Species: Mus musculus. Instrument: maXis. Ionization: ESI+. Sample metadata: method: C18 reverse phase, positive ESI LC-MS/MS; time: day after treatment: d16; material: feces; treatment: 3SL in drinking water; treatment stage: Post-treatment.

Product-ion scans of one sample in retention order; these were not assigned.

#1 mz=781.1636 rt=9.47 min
mz,intensity
99.077,5
117.090,7
175.129,5
186.119,6
313.191,5
331.202,5
389.242,11
447.285,11
448.287,5
505.321,10
563.367,10
621.408,10
679.446,9
726.809,5
727.127,7
737.137,5
737.480,6
781.164,100

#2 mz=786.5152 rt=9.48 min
mz,intensity
115.069,1
117.088,1
157.116,1
186.120,1
313.188,1
331.199,1
389.237,2
447.282,2
505.321,2
563.357,1
564.361,1
621.399,2
679.440,2
737.472,1
766.142,1
766.481,2
766.818,1
786.516,100

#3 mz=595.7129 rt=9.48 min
mz,intensity
117.089,3
185.887,2
186.118,2
313.184,3
344.188,2
347.197,3
389.241,5
405.231,2
446.274,2
447.278,4
448.278,2
461.278,2
505.317,2
521.313,3
535.339,2
563.360,4
579.358,2
595.713,100

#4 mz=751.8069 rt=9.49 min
mz,intensity
99.078,2
133.082,2
144.071,2
303.180,1
375.215,1
410.241,2
417.248,1
419.209,1
475.292,2
479.272,1
491.289,1
697.436,2
697.766,2
703.109,2
748.778,2
749.113,3
749.463,2
751.808,100

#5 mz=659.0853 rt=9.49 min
mz,intensity
117.087,4
133.081,2
331.204,2
347.195,2
349.178,2
371.225,2
377.206,2
389.240,4
405.229,2
419.244,2
447.277,3
505.318,3
563.359,2
627.891,2
639.377,2
656.395,2
657.397,2
659.083,100

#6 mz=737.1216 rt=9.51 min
mz,intensity
99.077,1
115.070,2
133.081,3
144.069,2
177.106,1
197.108,1
396.228,2
405.229,2
418.238,2
461.278,2
469.275,1
521.305,1
594.362,1
683.074,2
688.761,2
717.445,1
734.430,2
737.121,100

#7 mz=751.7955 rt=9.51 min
mz,intensity
87.041,2
89.057,3
175.122,2
177.103,3
233.162,2
389.739,2
403.245,2
432.251,2
593.361,2
651.406,1
692.442,2
697.758,2
704.754,2
708.106,1
708.435,2
727.411,2
749.442,2
751.796,100

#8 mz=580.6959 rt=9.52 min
mz,intensity
99.077,3
103.076,2
175.024,2
175.126,2
184.886,2
344.200,2
361.207,3
389.240,3
395.232,2
419.241,3
424.257,3
447.273,5
477.280,2
505.311,2
511.301,3
563.352,2
565.339,2
580.696,100

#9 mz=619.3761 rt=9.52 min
mz,intensity
125.986,10
291.925,8
331.938,11
351.943,8
393.952,16
413.958,10
415.956,13
455.969,19
475.972,19
477.966,29
539.984,51
540.984,7
557.990,25
616.872,8
617.117,14
617.375,8
617.623,15
619.376,100

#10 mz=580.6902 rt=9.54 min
mz,intensity
87.042,3
99.074,3
117.082,3
184.880,3
219.153,3
313.187,3
351.712,2
389.184,2
405.224,3
424.236,3
429.260,4
447.272,7
477.275,3
505.305,6
536.338,3
545.336,4
563.341,4
580.688,100

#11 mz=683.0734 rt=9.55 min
mz,intensity
115.069,4
117.085,6
166.080,4
331.187,4
389.228,5
411.217,4
440.244,5
447.266,6
469.260,5
504.295,4
653.385,4
658.730,13
659.070,18
659.400,7
659.734,7
663.400,4
663.736,8
683.074,100

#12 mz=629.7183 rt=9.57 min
mz,intensity
117.083,3
133.077,2
175.123,2
177.101,1
313.176,2
389.227,3
391.202,2
419.244,1
433.251,2
435.232,2
505.301,2
569.582,1
625.454,1
626.510,1
627.708,2
627.869,8
628.119,8
629.717,100

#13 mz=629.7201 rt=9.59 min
mz,intensity
117.084,2
175.125,2
177.098,2
313.183,2
331.193,1
361.196,2
389.230,2
391.209,2
419.231,1
433.259,1
447.266,4
448.286,2
468.778,1
497.291,2
623.363,2
627.870,3
628.127,4
629.718,100

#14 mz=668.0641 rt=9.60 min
mz,intensity
157.114,4
186.113,5
331.169,4
333.130,4
389.228,4
447.263,6
505.304,5
615.374,6
643.385,4
644.055,12
644.395,12
644.720,5
648.739,6
664.382,5
664.649,7
665.154,9
665.402,7
668.064,100

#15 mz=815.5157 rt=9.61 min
mz,intensity
157.113,1
175.123,1
186.114,1
331.193,1
389.233,1
429.259,1
447.270,2
505.308,2
563.347,2
621.385,1
622.393,1
679.427,1
737.460,1
770.808,1
771.129,2
771.466,1
795.503,1
815.517,100

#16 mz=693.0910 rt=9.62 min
mz,intensity
89.055,1
117.086,2
133.080,1
319.156,1
347.186,1
389.221,1
417.231,1
435.232,1
505.309,2
621.369,2
637.386,1
651.402,1
665.414,1
673.427,1
675.432,1
690.070,2
690.418,2
693.090,100

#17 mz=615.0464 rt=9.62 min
mz,intensity
117.084,3
175.123,2
347.185,1
359.197,1
361.197,2
389.229,2
391.211,2
438.259,1
446.255,1
447.269,2
463.261,1
504.304,2
505.304,2
521.300,2
535.317,1
563.346,2
595.325,1
615.045,100

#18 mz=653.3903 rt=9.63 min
mz,intensity
87.043,4
117.084,3
361.194,5
389.224,6
447.267,3
483.270,4
483.776,3
487.306,3
505.309,4
541.309,4
629.379,8
629.723,9
630.055,3
630.390,4
634.054,5
634.395,3
643.393,3
653.391,100

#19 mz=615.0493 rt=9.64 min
mz,intensity
87.039,1
117.084,3
175.120,2
186.115,1
255.139,1
331.190,2
347.187,2
359.204,2
389.229,2
391.215,2
405.224,1
446.261,2
447.269,2
505.313,3
521.295,2
563.350,2
610.398,1
615.049,100

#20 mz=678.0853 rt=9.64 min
mz,intensity
175.123,3
313.182,2
361.201,2
389.232,2
391.210,2
395.228,2
410.230,2
419.241,2
439.257,2
477.277,2
675.400,4
675.650,4
675.731,2
675.897,4
676.070,3
676.148,3
676.403,2
678.085,100

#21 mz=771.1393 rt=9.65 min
mz,intensity
89.056,2
101.056,2
117.085,3
133.079,2
144.071,2
177.102,2
233.159,1
374.204,2
391.208,1
425.234,1
445.265,1
454.267,2
477.271,2
527.802,1
722.777,2
723.442,2
725.431,2
771.141,100

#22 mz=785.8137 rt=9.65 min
mz,intensity
115.069,4
133.080,2
144.070,3
151.078,3
426.230,2
468.271,2
469.764,3
563.349,3
692.762,3
726.131,3
726.453,2
731.429,3
731.784,5
732.111,3
741.570,2
741.780,5
780.476,2
785.814,100

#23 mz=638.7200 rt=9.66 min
mz,intensity
117.088,6
157.095,3
303.125,3
331.154,4
361.164,5
374.203,3
380.726,3
400.250,3
419.203,4
424.729,3
489.293,3
505.317,5
563.345,3
593.318,4
614.717,6
615.050,8
615.373,6
638.720,100

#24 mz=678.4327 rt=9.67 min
mz,intensity
89.056,1
115.072,1
117.089,1
177.106,1
313.190,1
363.189,1
389.238,2
403.227,1
407.213,1
419.247,1
461.267,1
463.272,1
483.288,1
505.315,1
512.304,1
537.309,1
570.356,1
678.431,100

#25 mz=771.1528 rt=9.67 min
mz,intensity
133.081,1
144.075,3
390.224,1
438.251,1
462.271,1
491.296,2
497.295,2
548.326,1
556.339,1
556.829,2
639.368,2
716.768,2
722.352,1
722.441,1
722.785,1
751.463,2
768.791,2
771.153,100

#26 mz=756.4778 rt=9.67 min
mz,intensity
133.082,2
175.126,2
177.107,1
191.124,1
405.233,1
421.225,1
505.303,1
651.410,1
702.104,1
702.441,1
707.445,1
707.773,2
708.120,1
709.765,1
710.096,1
753.456,2
753.791,1
756.479,100

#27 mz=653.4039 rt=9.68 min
mz,intensity
117.087,9
133.082,13
335.202,9
347.196,11
366.223,13
395.246,10
439.260,11
453.279,9
461.271,10
463.235,9
475.790,9
511.308,9
521.316,11
548.337,10
600.381,11
629.392,10
650.421,9
653.405,100

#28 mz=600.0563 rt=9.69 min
mz,intensity
117.091,3
371.229,1
380.246,1
389.241,2
390.248,1
395.248,2
419.253,2
429.268,1
447.287,2
448.290,2
453.789,2
467.296,2
467.809,1
477.292,2
505.330,2
563.358,2
593.375,2
600.056,100

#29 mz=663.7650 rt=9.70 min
mz,intensity
117.089,1
175.127,2
177.113,1
389.245,2
405.239,1
409.251,1
417.257,2
432.276,1
433.261,1
447.284,2
461.781,1
467.296,1
505.325,2
631.900,2
660.642,1
660.898,1
661.060,2
663.764,100

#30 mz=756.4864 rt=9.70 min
mz,intensity
117.089,2
133.083,1
377.204,2
389.238,1
410.252,2
440.259,1
446.260,1
468.284,1
563.346,1
651.422,1
678.433,1
707.453,2
707.784,2
708.130,1
708.459,1
712.791,1
753.462,1
756.487,100
